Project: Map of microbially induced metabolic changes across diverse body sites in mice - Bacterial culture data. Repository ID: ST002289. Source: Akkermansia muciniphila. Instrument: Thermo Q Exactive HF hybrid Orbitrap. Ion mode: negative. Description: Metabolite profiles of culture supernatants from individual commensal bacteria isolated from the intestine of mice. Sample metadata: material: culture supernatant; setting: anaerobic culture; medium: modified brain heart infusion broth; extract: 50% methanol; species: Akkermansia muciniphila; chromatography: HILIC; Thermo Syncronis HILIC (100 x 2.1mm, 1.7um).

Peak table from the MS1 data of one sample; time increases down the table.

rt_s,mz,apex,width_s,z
49,215.001,3.3e4,4,-
49,190.841,2.6e4,3,-
49,93.009,2.6e4,6,-
49,152.925,2.1e4,3,-
49,98.906,1.5e4,3,-
49,64.945,1.2e4,4,-
49,236.829,1.1e4,3,-
50,106.041,1.6e4,8,-
50,178.050,1.6e4,3,-
50,293.174,1.6e4,3,-
50,160.918,1.4e4,3,-
50,189.920,6.1e4,3,-
50,131.071,5.7e4,3,-
50,158.045,4.8e4,2,-
50,454.983,4.6e4,2,1
50,127.039,3.8e4,3,-
50,101.941,3.6e4,4,-
50,187.097,3.2e4,3,-
50,97.931,3.0e4,10,-
50,145.930,2.0e4,4,-
50,136.051,1.4e4,5,-
50,83.930,1.4e4,4,-
50,83.025,1.2e4,4,-
50,179.891,1.2e4,3,-
51,125.024,7.7e4,3,-
51,138.055,5.1e4,3,-
51,117.055,5.0e4,3,-
51,329.232,4.2e4,9,1
51,171.011,3.4e4,2,-
51,124.040,2.4e4,3,-
51,198.058,2.1e4,2,-
51,208.097,2.1e4,3,-
51,214.107,1.8e4,2,-
51,173.081,1.5e4,4,-
51,235.925,1.2e4,11,-
52,162.055,3.1e4,7,-
52,310.840,1.8e4,11,-
53,244.847,8.7e4,5,-
53,236.816,4.3e4,5,-
53,184.061,2.0e4,7,-
53,232.824,1.3e4,14,-
53,140.035,5.3e4,7,1
53,110.024,3.7e4,8,-
53,214.086,2.2e4,5,-
53,110.035,2.1e4,10,-
54,440.968,4.1e4,2,-
54,289.972,1.9e4,5,-
54,225.112,1.4e4,8,-
54,279.943,1.4e4,5,-
54,153.030,1.3e4,5,-
55,109.029,8.4e4,3,-
55,100.926,5.0e4,11,1
55,157.011,4.4e4,5,-
55,323.097,3.6e4,4,-
55,187.097,3.4e4,4,-
55,153.019,3.3e4,3,-
55,321.885,2.9e4,3,-
55,305.967,2.7e4,4,-
55,114.019,2.7e4,3,-
55,323.882,2.7e4,3,-
55,245.006,2.6e4,4,-
55,345.079,2.5e4,2,-
55,328.956,2.1e4,4,-
55,261.970,1.7e4,4,-
55,219.003,1.5e4,3,-
55,261.977,1.4e4,4,-
55,299.087,1.3e4,6,-
56,183.933,9.0e4,6,-
56,202.964,5.3e4,4,-
56,171.027,3.6e4,4,-
56,84.009,3.5e4,13,-
56,157.967,1.9e4,3,-
56,300.016,1.8e4,2,-
56,268.079,1.7e4,2,-
56,139.944,1.5e4,8,-
56,118.924,1.4e4,14,-
56,84.990,1.2e4,5,-
56,200.128,9.4e4,4,1
56,146.938,8.5e4,11,-
56,128.035,6.5e4,6,-
56,128.959,4.3e4,10,-
56,197.045,3.3e4,4,-
56,185.962,2.7e4,5,-
56,309.144,2.5e4,5,1
56,137.024,2.4e4,7,-
56,115.897,2.4e4,11,-
56,87.008,2.3e4,10,-
56,166.053,2.3e4,14,-
56,193.814,2.2e4,8,-
56,146.927,2.2e4,8,-
56,133.014,2.0e4,5,-
56,143.034,1.6e4,8,-
56,283.074,1.4e4,3,-
56,126.019,1.2e4,5,-
57,131.034,8.0e4,4,-
57,233.048,4.5e4,5,1
57,201.801,4.3e4,9,-
57,297.732,3.3e4,5,1
57,137.035,2.9e4,12,-
57,318.206,2.8e4,5,1
57,295.734,2.4e4,5,1
57,330.103,1.9e4,14,-
57,172.079,1.4e4,4,-
57,102.956,1.3e4,6,-
58,243.898,1.9e4,4,-
58,155.011,1.7e4,6,-
58,182.988,1.5e4,7,-
58,245.895,1.2e4,4,-
58,255.821,1.2e4,12,-
59,201.956,3.9e4,6,-
59,100.914,3.0e4,8,-
59,235.819,2.8e4,13,-
59,253.792,2.5e4,7,-
59,124.040,1.7e4,7,-
59,255.790,1.4e4,8,-
59,110.998,1.3e4,3,-
59,257.818,1.3e4,11,-
59,207.050,5.1e4,7,1
59,153.868,4.2e4,12,-
59,100.952,3.1e4,7,1
59,115.943,2.6e4,7,1
59,155.865,2.5e4,14,-
59,119.034,2.5e4,6,-
59,194.905,1.9e4,11,-
59,71.014,1.8e4,5,-
59,111.041,1.6e4,4,-
59,144.955,1.4e4,12,-
60,117.928,5.4e4,17,1
62,203.001,4.6e4,8,-
62,100.914,2.7e4,11,-
62,115.897,2.3e4,13,-
62,100.926,1.4e4,3,-
62,111.041,1.3e4,2,-
62,157.871,1.3e4,11,-
63,188.985,6.8e4,7,1
63,167.836,6.3e4,31,-
63,169.833,6.0e4,19,-
63,118.004,4.9e4,6,-
63,61.988,4.4e4,12,-
63,157.011,4.0e4,6,-
63,110.998,1.9e4,2,-
63,189.949,1.6e4,6,-
63,143.951,1.5e4,6,-
63,93.009,1.5e4,12,-
63,247.808,1.1e4,11,-
63,134.864,5.8e4,14,-
63,155.873,4.3e4,10,-
63,169.834,2.7e4,11,-
63,59.013,2.3e4,5,-
63,115.943,2.2e4,4,-
63,136.862,2.2e4,16,-
63,157.871,1.6e4,6,-
63,359.032,1.6e4,7,1
63,172.946,1.5e4,8,-
63,144.955,1.2e4,4,-
64,132.867,9.3e4,27,-
64,134.865,3.6e4,27,-
64,111.041,1.9e4,4,-
65,94.004,7.5e4,10,-
65,100.952,2.7e4,10,-
66,179.055,8.1e4,9,-
66,115.039,2.6e4,9,-
66,115.943,2.3e4,11,-
66,215.972,1.8e4,8,-
66,144.955,1.3e4,15,-
66,146.927,2.0e4,8,-
66,112.016,1.8e4,12,-
67,298.139,1.3e4,8,1
67,290.175,1.2e4,13,1
68,428.184,3.3e4,14,1
68,151.947,2.5e4,11,-
68,186.160,1.9e4,8,-
68,111.041,1.8e4,3,-
68,73.029,1.6e4,8,-
69,130.087,6.1e4,8,1
69,90.009,5.9e4,5,-
69,395.214,2.2e4,8,1
69,346.953,2.1e4,8,1
69,270.073,1.2e4,14,-
69,373.232,7.0e4,6,1
69,286.037,6.9e4,8,1
69,244.071,1.1e4,12,-
70,254.100,6.8e4,14,1
70,315.040,2.3e4,9,-
70,100.914,2.3e4,11,-
70,271.129,1.8e4,15,-
70,100.926,1.7e4,5,-
70,305.011,1.6e4,12,-
70,354.024,1.6e4,8,1
70,331.035,1.5e4,8,-
70,133.050,1.2e4,10,-
70,269.035,1.2e4,8,-
70,257.113,1.1e4,12,-
71,84.009,3.6e4,6,-
71,440.968,1.6e4,9,1
72,100.926,2.2e4,8,-
74,131.034,5.5e4,11,1
74,161.045,3.8e4,14,1
76,262.143,2.5e4,8,1
78,84.009,3.6e4,9,-
78,207.050,2.6e4,15,-
78,111.008,2.1e4,5,-
78,144.996,1.6e4,7,-
78,244.920,1.4e4,7,-
78,212.038,1.5e4,8,-
78,100.926,1.3e4,4,-
78,111.045,1.3e4,8,-
79,108.045,1.4e4,7,-
81,186.022,7.2e4,6,1
81,142.032,6.0e4,6,1
81,241.107,1.6e4,19,1
81,163.897,1.5e4,23,-
82,142.087,4.7e4,8,1
82,328.808,4.5e4,21,-
82,313.835,3.9e4,21,1
82,310.840,2.0e4,21,-
82,212.936,1.8e4,17,-
82,212.092,1.1e4,11,-
83,141.019,4.2e4,24,-
84,129.055,1.2e4,19,-
84,253.792,1.5e4,20,-
85,344.123,2.8e4,11,1
85,297.732,1.4e4,20,-
86,287.087,2.6e4,17,1
86,172.061,2.0e4,7,-
86,202.907,1.9e4,17,-
87,218.084,2.1e4,8,1
87,281.123,4.0e4,17,-
87,139.944,2.0e4,22,-
87,184.006,1.3e4,5,-
88,114.055,6.1e4,8,1
88,146.927,1.8e4,3,-
89,100.926,1.4e4,4,-
90,259.107,3.2e4,13,1
90,297.133,2.4e4,14,1
90,100.914,2.0e4,11,-
90,244.849,1.1e4,8,-
91,154.050,4.3e4,11,-
91,234.112,4.0e4,10,1
91,202.107,3.5e4,17,1
91,130.050,1.3e4,21,-
91,218.048,5.3e4,9,1
91,115.897,3.1e4,6,-
91,115.943,2.6e4,3,-
91,238.107,1.9e4,14,-
91,100.926,1.8e4,4,-
92,144.890,2.0e4,16,-
93,215.001,1.5e4,15,-
93,146.921,1.0e5,19,-
93,183.933,9.6e4,32,-
93,83.025,6.0e4,26,-
93,173.962,5.9e4,8,-
93,100.952,5.8e4,8,1
93,102.937,4.4e4,6,-
93,100.914,3.4e4,3,-
93,145.926,3.4e4,19,-
93,115.943,3.3e4,6,1
93,144.955,2.1e4,6,1
93,279.095,1.9e4,10,1
93,221.044,1.9e4,9,-
93,100.926,1.5e4,3,-
93,333.109,1.2e4,14,-
93,299.196,1.1e4,15,-
94,306.093,3.2e4,26,-
94,382.196,1.7e4,13,1
94,75.008,1.6e4,5,-
94,340.009,1.4e4,10,1
94,190.086,1.3e4,8,-
94,194.079,1.3e4,7,-
95,172.055,5.5e4,3,-
95,204.040,3.0e4,7,1
95,470.237,2.9e4,9,-
95,230.055,1.7e4,9,-
95,185.962,1.4e4,10,-
95,184.933,1.2e4,29,-
95,433.192,1.2e4,7,-
95,367.183,9.8e4,7,1
95,234.076,6.8e4,8,1
95,172.139,6.0e4,5,1
95,93.009,3.5e4,13,-
95,247.998,2.6e4,11,-
95,133.014,2.4e4,29,-
95,273.022,2.1e4,11,-
95,383.157,1.8e4,6,-
95,247.962,1.8e4,10,-
95,157.967,1.7e4,11,-
95,172.079,1.2e4,6,-
96,131.034,7.3e4,9,-
96,115.897,2.4e4,9,-
96,256.058,1.9e4,8,-
96,144.890,1.7e4,6,-
97,146.927,3.2e4,11,-
97,329.055,6.4e4,10,1
97,208.073,4.7e4,9,1
97,237.978,1.8e4,4,-
97,128.107,1.7e4,8,-
97,365.077,1.7e4,5,-
97,270.027,1.2e4,12,-
98,377.173,6.6e4,7,1
98,184.097,6.0e4,6,1
98,100.952,5.0e4,6,1
98,83.025,4.7e4,5,-
98,343.095,4.6e4,5,1
98,332.938,3.5e4,11,1
98,269.916,2.1e4,6,1
98,100.926,1.7e4,6,-
99,117.042,2.0e4,3,-
99,144.066,5.7e4,6,-
99,116.995,3.8e4,3,-
99,289.085,1.6e4,7,-
99,305.113,1.3e4,8,-
99,100.940,1.3e4,6,-
100,241.118,5.7e4,8,-
100,172.139,5.5e4,8,-
100,345.111,5.3e4,4,1
100,393.201,4.5e4,7,1
100,184.061,3.5e4,13,-
100,101.006,2.0e4,5,-
100,144.955,1.8e4,11,-
100,210.071,1.6e4,8,-
100,331.186,1.5e4,6,1
100,399.155,1.3e4,8,-
101,117.042,1.0e5,2,-
101,190.964,9.0e4,13,1
101,116.995,6.0e4,3,-
101,115.943,2.2e4,5,-
101,336.932,1.4e4,11,-
101,328.079,1.3e4,5,-
101,312.105,7.4e4,6,1
101,268.025,1.2e4,5,-
102,148.952,7.5e4,35,-
102,271.931,6.1e4,6,1
102,100.914,5.6e4,11,-
102,303.994,4.3e4,9,1
102,279.856,3.6e4,4,-
102,273.025,1.6e4,12,-
102,73.017,1.4e4,2,-
102,191.964,1.2e4,11,-
102,322.095,1.1e4,7,-
103,277.859,3.8e4,5,-
103,116.681,1.6e4,2,-
103,361.027,1.2e4,8,-
103,241.883,1.2e4,8,-
103,290.123,1.4e4,6,-
103,377.055,1.3e4,4,-
104,73.041,2.4e4,5,-
104,344.077,1.6e4,6,-
104,290.889,1.2e4,6,-
104,117.029,5.9e4,3,1
104,117.008,5.5e4,3,-
105,273.977,5.3e4,10,1
105,187.941,4.8e4,26,-
105,320.021,4.7e4,9,1
105,93.009,2.5e4,11,-
105,146.927,2.2e4,18,-
105,217.003,2.0e4,4,-
105,128.928,1.6e4,31,-
105,98.949,1.3e4,9,-
106,116.686,2.2e4,5,-
106,117.353,2.0e4,5,-
106,116.681,3.8e4,5,-
106,116.035,2.6e4,14,-
106,116.713,1.6e4,5,-
106,117.928,1.4e4,6,-
107,117.008,6.8e4,4,-
107,117.027,6.5e4,6,-
107,73.041,3.1e4,5,-
107,117.025,6.9e4,12,-
107,100.012,6.6e4,16,-
107,215.037,2.8e4,21,-
107,217.002,2.7e4,15,-
107,219.948,1.2e4,7,-
108,100.914,2.9e4,5,-
108,118.046,2.3e4,5,-
108,287.956,1.3e4,5,-
109,198.933,4.3e4,15,-
109,360.105,2.5e4,7,-
109,154.943,1.7e4,15,-
109,235.045,5.1e4,13,1
109,155.939,3.2e4,22,-
109,116.713,2.3e4,7,-
109,116.686,2.1e4,5,-
109,117.353,1.9e4,4,-
109,333.962,1.8e4,5,-
109,224.055,1.2e4,7,-
109,318.967,1.2e4,4,-
110,109.933,2.4e4,29,-
110,227.012,2.2e4,7,-
110,124.954,1.6e4,13,-
110,101.012,1.1e4,7,-
110,232.931,2.6e4,19,-
111,116.686,2.4e4,5,-
111,114.934,1.8e4,11,-
111,356.951,1.3e4,12,-
112,288.964,4.3e4,16,-
112,298.964,3.0e4,17,-
112,73.017,2.9e4,4,-
112,257.946,2.6e4,17,-
112,96.960,2.1e4,12,-
112,226.801,1.7e4,14,-
